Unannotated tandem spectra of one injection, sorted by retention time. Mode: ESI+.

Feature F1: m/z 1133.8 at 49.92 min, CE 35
s (30-100%) at m/z 1101.5 / 1102.5.
w (0-5%) at m/z 1043.4 / 1044.4.

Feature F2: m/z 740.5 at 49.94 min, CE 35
s (30-100%) at m/z 599.5.
m (5-30%) at m/z 600.6 / 596.6 / 595.6.
w (0-5%) at m/z 722.3 / 721.6 / 597.5.

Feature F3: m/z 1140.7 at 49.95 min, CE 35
s (30-100%) at m/z 1081.6 / 1082.7 / 1121.7.
m (5-30%) at m/z 1122.7 / 1083.7 / 1123.7 / 1084.7.
w (0-5%) at m/z 1010.6 / 1053.7 / 1011.6.

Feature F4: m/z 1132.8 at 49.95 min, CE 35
s (30-100%) at m/z 1101.4.
m (5-30%) at m/z 1100.8.
w (0-5%) at m/z 1102.5 / 1043.5 / 665.3.

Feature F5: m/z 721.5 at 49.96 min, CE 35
s (30-100%) at m/z 595.4.
m (5-30%) at m/z 596.6 / 317.4.
w (0-5%) at m/z 577.6.

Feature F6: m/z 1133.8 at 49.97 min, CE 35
s (30-100%) at m/z 1101.5 / 1102.5.
w (0-5%) at m/z 1043.4 / 1044.5.

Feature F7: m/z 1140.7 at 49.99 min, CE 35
s (30-100%) at m/z 1081.7 / 1082.7 / 1121.7.
m (5-30%) at m/z 1122.7 / 1083.7 / 1123.7 / 1084.7.
w (0-5%) at m/z 1124.7 / 1010.6 / 1111.5.

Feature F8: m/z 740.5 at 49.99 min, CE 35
s (30-100%) at m/z 599.5.
m (5-30%) at m/z 600.5 / 596.5 / 722.3.
w (0-5%) at m/z 595.5 / 597.6 / 721.4.

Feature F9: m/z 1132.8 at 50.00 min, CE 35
s (30-100%) at m/z 1101.4.
w (0-5%) at m/z 1102.5 / 665.4 / 1043.8.

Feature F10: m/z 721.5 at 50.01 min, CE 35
s (30-100%) at m/z 595.5.
m (5-30%) at m/z 596.6.
w (0-5%) at m/z 317.4 / 335.4 / 703.5.

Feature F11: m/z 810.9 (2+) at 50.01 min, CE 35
s (30-100%) at m/z 736.6 / 680.1.
m (5-30%) at m/z 1164.6 / 788.1 / 666.1 / 737.5 / 681.0 / 1165.6 / 1221.7 / 1065.4.

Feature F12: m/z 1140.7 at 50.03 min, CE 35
s (30-100%) at m/z 1081.7 / 1082.7 / 1121.7.
m (5-30%) at m/z 1083.7 / 1122.7 / 1123.7 / 1084.7.
w (0-5%) at m/z 1010.6 / 1111.7 / 1053.6.

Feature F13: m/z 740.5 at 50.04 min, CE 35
s (30-100%) at m/z 599.5 / 600.6.
m (5-30%) at m/z 596.5 / 597.6.
w (0-5%) at m/z 595.6 / 722.2.

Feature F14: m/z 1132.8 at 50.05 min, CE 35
s (30-100%) at m/z 1101.5.
m (5-30%) at m/z 1100.9 / 1102.5 / 1043.6.
w (0-5%) at m/z 665.2 / 1083.4.

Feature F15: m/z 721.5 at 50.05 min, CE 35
s (30-100%) at m/z 595.5.
m (5-30%) at m/z 596.6 / 317.4.
w (0-5%) at m/z 503.5 / 577.7.

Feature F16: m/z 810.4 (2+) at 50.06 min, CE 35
s (30-100%) at m/z 737.2 / 680.1 / 736.4 / 788.1 / 722.7.
m (5-30%) at m/z 1164.6 / 666.1 / 1165.6 / 681.1 / 1221.7.

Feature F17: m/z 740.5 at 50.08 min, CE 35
s (30-100%) at m/z 599.5 / 600.5.
m (5-30%) at m/z 596.5 / 722.3 / 597.4 / 595.5.
w (0-5%) at m/z 306.5.

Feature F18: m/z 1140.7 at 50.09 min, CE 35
s (30-100%) at m/z 1081.7 / 1082.7 / 1121.7.
m (5-30%) at m/z 1083.7 / 1122.7 / 1123.7 / 1010.6 / 1084.8.
w (0-5%) at m/z 1053.7 / 1011.7.

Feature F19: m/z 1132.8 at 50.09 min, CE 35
s (30-100%) at m/z 1101.5.
w (0-5%) at m/z 1043.4 / 665.4 / 1102.3.

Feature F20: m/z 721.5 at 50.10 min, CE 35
s (30-100%) at m/z 595.5.
m (5-30%) at m/z 596.4.
w (0-5%) at m/z 317.4 / 703.3 / 613.4.

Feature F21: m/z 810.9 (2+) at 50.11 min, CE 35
s (30-100%) at m/z 736.6 / 679.8 / 680.5.
m (5-30%) at m/z 737.6 / 1164.6 / 788.1 / 722.5 / 666.6 / 1165.6 / 665.8.

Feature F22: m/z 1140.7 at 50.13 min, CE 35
s (30-100%) at m/z 1081.7 / 1082.7 / 1121.7.
m (5-30%) at m/z 1083.7 / 1122.7 / 1123.7 / 1010.6.
w (0-5%) at m/z 1084.7 / 1053.7 / 1124.8.

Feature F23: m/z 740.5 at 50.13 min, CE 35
s (30-100%) at m/z 599.5 / 600.6.
m (5-30%) at m/z 596.5 / 595.8 / 722.3.
w (0-5%) at m/z 597.6 / 721.1.

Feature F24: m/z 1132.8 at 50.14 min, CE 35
s (30-100%) at m/z 1101.4.
w (0-5%) at m/z 1043.6 / 1102.5 / 1083.6.

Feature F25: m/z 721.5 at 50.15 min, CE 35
s (30-100%) at m/z 595.5.
m (5-30%) at m/z 596.6.
w (0-5%) at m/z 317.2 / 613.7 / 704.5 / 356.7.

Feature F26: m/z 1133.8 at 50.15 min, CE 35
s (30-100%) at m/z 1101.5 / 1102.5.
w (0-5%) at m/z 1043.6.

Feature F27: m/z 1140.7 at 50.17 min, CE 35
s (30-100%) at m/z 1081.7 / 1082.7 / 1121.7.
m (5-30%) at m/z 1122.7 / 1083.7 / 1123.7 / 1084.7.
w (0-5%) at m/z 1124.6 / 1010.5 / 1111.7.

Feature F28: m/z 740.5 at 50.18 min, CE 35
s (30-100%) at m/z 599.5 / 600.6.
m (5-30%) at m/z 596.6 / 595.7 / 722.3 / 597.6.
w (0-5%) at m/z 721.4.

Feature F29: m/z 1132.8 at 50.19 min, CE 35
s (30-100%) at m/z 1101.4.
m (5-30%) at m/z 1102.5.
w (0-5%) at m/z 1043.5 / 665.4 / 1083.4.

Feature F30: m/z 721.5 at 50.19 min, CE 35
s (30-100%) at m/z 595.5.
m (5-30%) at m/z 596.6.
w (0-5%) at m/z 317.4 / 704.0.

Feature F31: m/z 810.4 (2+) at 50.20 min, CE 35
s (30-100%) at m/z 736.4 / 680.1 / 737.1.
m (5-30%) at m/z 666.1 / 1164.7 / 788.2 / 681.2 / 722.6 / 1065.6 / 1165.7.

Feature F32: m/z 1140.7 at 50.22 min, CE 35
s (30-100%) at m/z 1081.6 / 1082.7 / 1121.7.
m (5-30%) at m/z 1083.7 / 1122.8 / 1123.7 / 1084.7 / 1053.6.
w (0-5%) at m/z 1010.6 / 1054.8.

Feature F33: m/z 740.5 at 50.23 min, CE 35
s (30-100%) at m/z 599.5 / 600.6.
m (5-30%) at m/z 596.5 / 722.2 / 597.5.
w (0-5%) at m/z 595.5.

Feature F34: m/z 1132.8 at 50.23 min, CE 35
s (30-100%) at m/z 1101.4.
w (0-5%) at m/z 1102.5 / 665.4 / 1043.4.

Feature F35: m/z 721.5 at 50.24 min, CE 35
s (30-100%) at m/z 595.5.
m (5-30%) at m/z 596.7.
w (0-5%) at m/z 317.4 / 594.8 / 577.7.

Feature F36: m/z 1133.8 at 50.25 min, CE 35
s (30-100%) at m/z 1101.5 / 1102.5.
w (0-5%) at m/z 1043.5.

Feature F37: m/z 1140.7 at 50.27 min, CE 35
s (30-100%) at m/z 1081.7 / 1082.7 / 1121.7.
m (5-30%) at m/z 1083.7 / 1122.8 / 1123.8 / 1084.7 / 1010.6.
w (0-5%) at m/z 1053.6 / 1124.9.

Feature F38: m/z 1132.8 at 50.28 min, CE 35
s (30-100%) at m/z 1101.5.
w (0-5%) at m/z 1083.5 / 665.4 / 1102.5 / 1043.4.

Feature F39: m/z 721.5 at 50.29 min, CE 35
s (30-100%) at m/z 595.5.
m (5-30%) at m/z 596.5.
w (0-5%) at m/z 576.7 / 577.6 / 317.5.

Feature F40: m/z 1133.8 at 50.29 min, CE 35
s (30-100%) at m/z 1101.4 / 1102.5.
w (0-5%) at m/z 1043.4.

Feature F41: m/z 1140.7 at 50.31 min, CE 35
s (30-100%) at m/z 1081.7 / 1082.7 / 1121.7.
m (5-30%) at m/z 1083.7 / 1122.7 / 1123.7.
w (0-5%) at m/z 1084.7 / 1053.6 / 1011.7 / 1010.5.

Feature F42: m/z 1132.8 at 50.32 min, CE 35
s (30-100%) at m/z 1101.5.
w (0-5%) at m/z 1043.5 / 665.4 / 1083.5.

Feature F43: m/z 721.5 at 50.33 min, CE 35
s (30-100%) at m/z 595.5.
m (5-30%) at m/z 596.6.
w (0-5%) at m/z 317.4 / 613.6 / 559.7 / 335.4 / 576.5.

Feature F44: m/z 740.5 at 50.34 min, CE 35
s (30-100%) at m/z 599.5 / 600.6.
m (5-30%) at m/z 596.5 / 597.5 / 722.4.
w (0-5%) at m/z 595.5 / 721.5.

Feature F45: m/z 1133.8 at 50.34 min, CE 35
s (30-100%) at m/z 1101.5 / 1102.5.
w (0-5%) at m/z 1043.4 / 1044.5.

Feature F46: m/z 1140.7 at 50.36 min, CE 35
s (30-100%) at m/z 1081.6 / 1082.7 / 1121.7.
m (5-30%) at m/z 1122.7 / 1083.7 / 1123.7 / 1084.8.
w (0-5%) at m/z 1053.7 / 1010.5 / 1124.7.

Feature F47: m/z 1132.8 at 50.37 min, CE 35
s (30-100%) at m/z 1101.5.
w (0-5%) at m/z 1043.4 / 665.5 / 1102.5 / 892.5 / 1083.5.

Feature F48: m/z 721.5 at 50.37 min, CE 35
s (30-100%) at m/z 595.5.
m (5-30%) at m/z 596.6.
w (0-5%) at m/z 317.3 / 577.6.

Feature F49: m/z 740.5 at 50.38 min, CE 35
s (30-100%) at m/z 599.4 / 600.5.
m (5-30%) at m/z 596.5 / 597.5 / 722.6.
w (0-5%) at m/z 595.5 / 721.5.

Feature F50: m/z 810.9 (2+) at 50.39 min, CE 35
s (30-100%) at m/z 736.6 / 680.1.
m (5-30%) at m/z 1164.6 / 666.2 / 788.2 / 793.6 / 737.6 / 723.3 / 1165.6 / 680.9.

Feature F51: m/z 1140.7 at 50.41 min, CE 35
s (30-100%) at m/z 1081.7 / 1082.7 / 1121.7.
m (5-30%) at m/z 1083.7 / 1122.7 / 1123.8 / 1084.6.
w (0-5%) at m/z 1010.6 / 1111.7 / 1124.7.

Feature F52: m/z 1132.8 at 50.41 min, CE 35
s (30-100%) at m/z 1101.5.
w (0-5%) at m/z 1043.3.

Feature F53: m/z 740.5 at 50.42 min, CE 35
s (30-100%) at m/z 599.5 / 600.6.
m (5-30%) at m/z 596.4 / 597.4 / 722.1 / 595.4.
w (0-5%) at m/z 721.1.

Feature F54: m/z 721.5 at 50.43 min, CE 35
s (30-100%) at m/z 595.5.
m (5-30%) at m/z 596.7.
w (0-5%) at m/z 577.6 / 317.4.

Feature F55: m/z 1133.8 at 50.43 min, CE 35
s (30-100%) at m/z 1101.5 / 1102.6.
w (0-5%) at m/z 1043.5 / 1044.6.

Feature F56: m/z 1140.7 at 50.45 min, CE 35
s (30-100%) at m/z 1081.7 / 1082.7 / 1121.7.
m (5-30%) at m/z 1122.7 / 1083.7 / 1123.7 / 1010.6 / 1084.7.
w (0-5%) at m/z 1053.6 / 1054.7.

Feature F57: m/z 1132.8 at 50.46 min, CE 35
s (30-100%) at m/z 1101.4.
m (5-30%) at m/z 1043.5.
w (0-5%) at m/z 1083.8 / 1102.5.

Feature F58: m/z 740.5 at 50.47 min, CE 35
s (30-100%) at m/z 599.5 / 600.5.
m (5-30%) at m/z 596.4 / 722.2 / 597.5.
w (0-5%) at m/z 595.4 / 723.1 / 306.4.

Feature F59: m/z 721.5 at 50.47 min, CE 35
s (30-100%) at m/z 595.4.
m (5-30%) at m/z 596.7.
w (0-5%) at m/z 576.5 / 317.3 / 577.9 / 613.6 / 513.5 / 503.6 / 703.1.

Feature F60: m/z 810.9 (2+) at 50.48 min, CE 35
s (30-100%) at m/z 737.1 / 736.4 / 679.8 / 680.6 / 1164.7.
m (5-30%) at m/z 722.6 / 788.2 / 666.7 / 665.9 / 1221.6.

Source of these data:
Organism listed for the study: Solanum melongena
Acquired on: LTQ-FT (Thermo Fisher Scientific)
Run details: cultivar: Senryounigou; tissue: fruit; organism: Solanum melongena
Study: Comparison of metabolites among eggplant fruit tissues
